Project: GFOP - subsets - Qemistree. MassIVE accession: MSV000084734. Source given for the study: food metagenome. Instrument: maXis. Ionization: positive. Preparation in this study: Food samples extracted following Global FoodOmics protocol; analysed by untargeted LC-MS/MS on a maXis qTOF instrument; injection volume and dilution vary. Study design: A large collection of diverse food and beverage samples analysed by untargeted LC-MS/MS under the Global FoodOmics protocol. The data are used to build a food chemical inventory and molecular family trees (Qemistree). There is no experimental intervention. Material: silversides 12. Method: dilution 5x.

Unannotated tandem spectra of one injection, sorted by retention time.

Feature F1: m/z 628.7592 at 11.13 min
BIG PEAKS:
628.759
SMALL PEAKS:
233.171,457.195,467.801,514.258,626.305

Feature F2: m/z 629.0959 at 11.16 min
BIG PEAKS:
629.094
SMALL PEAKS:
186.121,447.290,467.311,563.381,621.416

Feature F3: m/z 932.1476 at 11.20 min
BIG PEAKS:
932.145
MID-SIZE PEAKS:
930.623
SMALL PEAKS:
115.075,117.091,186.127,200.121,563.392,564.384,622.432,679.462,737.504,795.553

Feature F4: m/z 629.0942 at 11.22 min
BIG PEAKS:
629.094
SMALL PEAKS:
186.132,380.250,389.252,409.770,438.302,447.296,496.329,505.338,554.379,554.867,563.379,621.407

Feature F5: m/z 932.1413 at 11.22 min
BIG PEAKS:
932.146
MID-SIZE PEAKS:
930.616
SMALL PEAKS:
99.081,215.140,273.189,331.232,563.376,621.420,679.461,929.155,929.661

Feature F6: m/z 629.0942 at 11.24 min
BIG PEAKS:
629.093
SMALL PEAKS:
331.208,351.223,371.239,380.744,409.270,438.285,467.814,496.334,563.377,621.421,626.301,626.385

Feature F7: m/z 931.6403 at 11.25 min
BIG PEAKS:
931.638
SMALL PEAKS:
87.045,117.092,175.132,186.124,389.252,505.333,563.371,621.421,649.396,679.462,737.499,928.144,929.158

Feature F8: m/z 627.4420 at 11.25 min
BIG PEAKS:
624.036,625.036
MID-SIZE PEAKS:
331.206,371.234,438.301,447.284,467.307,542.024,613.420,621.412,624.386,625.299,625.378,625.520

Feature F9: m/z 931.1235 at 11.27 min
BIG PEAKS:
931.122
SMALL PEAKS:
87.045,175.133,200.119,447.292,475.284,505.341,563.386,591.374,649.408,679.457,765.504,823.534,928.644

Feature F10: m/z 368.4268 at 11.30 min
BIG PEAKS:
368.426
MID-SIZE PEAKS:
324.324,325.325
SMALL PEAKS:
60.084

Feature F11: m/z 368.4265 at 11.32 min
BIG PEAKS:
368.424
MID-SIZE PEAKS:
324.326,325.331
SMALL PEAKS:
60.083

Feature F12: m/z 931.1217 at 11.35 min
BIG PEAKS:
931.122
SMALL PEAKS:
87.043,417.248,475.288,533.333,649.420,823.533,928.633

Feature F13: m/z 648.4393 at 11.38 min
BIG PEAKS:
648.441
SMALL PEAKS:
409.254,467.305,505.334,646.662

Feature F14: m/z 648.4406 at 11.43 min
BIG PEAKS:
648.441
SMALL PEAKS:
87.050,117.094,264.270,351.226,380.248,409.269,438.282,447.294,466.308,467.306,505.335,525.349,621.426

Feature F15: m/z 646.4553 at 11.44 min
BIG PEAKS:
264.268,380.246,389.249,438.278,438.817,447.276,496.332,505.338,563.379,621.422

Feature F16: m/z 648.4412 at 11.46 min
BIG PEAKS:
648.442
SMALL PEAKS:
264.273,331.213,409.771,429.280,438.293,447.287,496.331,496.839,554.376,563.374,621.417,632.089,632.434

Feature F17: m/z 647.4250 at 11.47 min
BIG PEAKS:
647.425
MID-SIZE PEAKS:
380.244,447.291,621.426,632.086,632.431
SMALL PEAKS:
186.127,342.212,389.246,438.291,467.307,481.310,563.375,622.429

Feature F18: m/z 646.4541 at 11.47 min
BIG PEAKS:
351.228,380.244,389.250,409.271,409.772,417.243,510.330,554.376,563.389,621.414,632.081,632.422,632.753,633.759

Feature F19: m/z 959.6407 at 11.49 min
BIG PEAKS:
959.640
SMALL PEAKS:
99.081,200.123,417.241,447.298,533.325,591.370,649.413,707.453,765.501,766.486,823.549,873.070,957.673

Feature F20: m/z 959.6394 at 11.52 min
BIG PEAKS:
959.643
SMALL PEAKS:
417.255,533.331,591.369,649.415,707.456,823.532,957.151,957.662

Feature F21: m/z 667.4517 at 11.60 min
BIG PEAKS:
667.450
MID-SIZE PEAKS:
409.265,648.102,665.571

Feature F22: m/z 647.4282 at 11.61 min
BIG PEAKS:
647.422,647.757

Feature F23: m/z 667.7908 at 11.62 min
BIG PEAKS:
667.790
SMALL PEAKS:
510.554,652.103

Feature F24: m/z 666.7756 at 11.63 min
BIG PEAKS:
666.774
MID-SIZE PEAKS:
81.032,646.426,651.436,651.769,663.512

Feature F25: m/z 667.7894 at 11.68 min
BIG PEAKS:
667.788
SMALL PEAKS:
313.192,423.263,438.292,447.298,467.313,510.553,525.354,554.376,651.438,651.774,652.100,665.554,666.071

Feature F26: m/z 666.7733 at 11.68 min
BIG PEAKS:
666.771
MID-SIZE PEAKS:
651.440
SMALL PEAKS:
311.296,380.247,409.274,417.247,447.297,467.320,481.299,505.342,651.768,652.104,662.127,664.464

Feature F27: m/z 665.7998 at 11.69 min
BIG PEAKS:
136.064,273.186,438.286,447.293,467.302,475.290,505.341,510.325,510.571,651.438,651.772,652.112,652.433,663.473

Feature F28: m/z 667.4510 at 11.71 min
BIG PEAKS:
667.452
SMALL PEAKS:
117.092,380.251,389.250,417.246,452.287,496.330,505.347,651.434,651.767,652.105,665.419,665.535,665.589

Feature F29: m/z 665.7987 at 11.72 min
BIG PEAKS:
87.045,157.120,175.136,311.294,331.221,389.251,438.287,510.323,533.322,621.422,651.452,651.773,652.100,663.465

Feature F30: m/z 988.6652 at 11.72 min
BIG PEAKS:
988.664,989.164
SMALL PEAKS:
988.187

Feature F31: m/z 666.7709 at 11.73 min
BIG PEAKS:
666.770
SMALL PEAKS:
380.249,409.265,417.244,447.298,467.315,496.345,510.562,545.363,554.372,591.369,651.434,651.771,652.106

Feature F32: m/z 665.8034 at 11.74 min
BIG PEAKS:
186.124,380.244,389.253,409.266,438.290,447.296,496.331,505.333,525.355,563.391,568.364,651.433,651.772,663.453

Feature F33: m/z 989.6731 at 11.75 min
BIG PEAKS:
989.677
SMALL PEAKS:
707.466,853.591,986.174,987.173

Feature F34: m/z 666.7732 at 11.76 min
BIG PEAKS:
666.771
MID-SIZE PEAKS:
409.265,651.432,651.773,663.469
SMALL PEAKS:
351.230,380.258,389.251,423.268,447.293,496.329,505.336,533.341,652.102

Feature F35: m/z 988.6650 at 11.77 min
BIG PEAKS:
988.660,989.164

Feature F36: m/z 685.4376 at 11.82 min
BIG PEAKS:
685.437

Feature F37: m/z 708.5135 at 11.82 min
BIG PEAKS:
495.268,551.330,552.336,607.393,608.394,663.457,664.457
MID-SIZE PEAKS:
439.204,496.270,609.401,665.455,705.471,708.513
SMALL PEAKS:
705.808

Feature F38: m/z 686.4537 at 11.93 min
BIG PEAKS:
686.452
MID-SIZE PEAKS:
671.118
SMALL PEAKS:
135.003,525.345,649.412,670.782,671.450,683.425,684.462

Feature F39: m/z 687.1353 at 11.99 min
BIG PEAKS:
687.136
MID-SIZE PEAKS:
685.436
SMALL PEAKS:
380.250,409.268,467.304,496.325,559.510,591.374,621.422,670.785,671.109,671.456,685.362

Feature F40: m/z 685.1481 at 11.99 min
BIG PEAKS:
409.263,423.768,467.311,475.292,559.518,670.771,671.118,671.460,683.442
MID-SIZE PEAKS:
423.275,438.291

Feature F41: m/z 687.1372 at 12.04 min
BIG PEAKS:
687.135
MID-SIZE PEAKS:
685.439
SMALL PEAKS:
380.246,409.264,467.304,525.345,670.780,671.118,679.468,685.294,685.349

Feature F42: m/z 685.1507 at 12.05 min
BIG PEAKS:
409.269,409.782,438.290,447.293,467.307,496.320,505.334,554.377,563.368,671.118,679.457,683.431

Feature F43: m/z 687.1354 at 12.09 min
BIG PEAKS:
687.136
MID-SIZE PEAKS:
685.440
SMALL PEAKS:
409.270,438.288,438.782,448.298,563.388,612.417,670.960

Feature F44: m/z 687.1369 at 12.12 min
BIG PEAKS:
687.136
MID-SIZE PEAKS:
685.433
SMALL PEAKS:
135.006,380.255,389.251,409.264,409.771,467.807,679.458,685.550

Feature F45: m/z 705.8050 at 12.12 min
BIG PEAKS:
705.800
MID-SIZE PEAKS:
452.278,686.801,687.128,687.472
SMALL PEAKS:
690.124,690.468

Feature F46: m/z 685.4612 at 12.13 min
BIG PEAKS:
117.092,409.273,447.296,563.374,682.567,683.443,683.938

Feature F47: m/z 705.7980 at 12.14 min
BIG PEAKS:
705.802
SMALL PEAKS:
686.798,687.131,687.466,690.136,691.136

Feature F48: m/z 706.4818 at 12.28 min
BIG PEAKS:
706.482
SMALL PEAKS:
313.202,380.241,690.123,690.807

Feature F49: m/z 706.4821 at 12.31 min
BIG PEAKS:
706.483
SMALL PEAKS:
438.277,481.810,563.384,690.133,690.465,690.799

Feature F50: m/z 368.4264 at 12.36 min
BIG PEAKS:
368.426
MID-SIZE PEAKS:
324.327
SMALL PEAKS:
60.082,135.002,325.334

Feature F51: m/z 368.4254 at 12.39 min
BIG PEAKS:
368.425
MID-SIZE PEAKS:
324.325
SMALL PEAKS:
135.001,325.332

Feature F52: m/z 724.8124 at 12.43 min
BIG PEAKS:
724.812
MID-SIZE PEAKS:
685.436,686.449,706.149,706.478,706.821
SMALL PEAKS:
710.147

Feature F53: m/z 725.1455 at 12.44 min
BIG PEAKS:
725.148
MID-SIZE PEAKS:
685.443,706.485,709.479,709.813,710.146
SMALL PEAKS:
452.782,539.347,686.446,706.167,706.819

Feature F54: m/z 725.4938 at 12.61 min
BIG PEAKS:
725.493
MID-SIZE PEAKS:
685.439,686.451

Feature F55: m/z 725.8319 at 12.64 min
BIG PEAKS:
725.833
MID-SIZE PEAKS:
685.436

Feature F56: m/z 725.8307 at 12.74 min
BIG PEAKS:
725.830
SMALL PEAKS:
438.295,685.435

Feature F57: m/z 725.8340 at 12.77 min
BIG PEAKS:
725.833
SMALL PEAKS:
135.003,448.300,685.440,686.445

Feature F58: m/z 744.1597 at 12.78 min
BIG PEAKS:
744.161
MID-SIZE PEAKS:
725.501,725.833,726.160
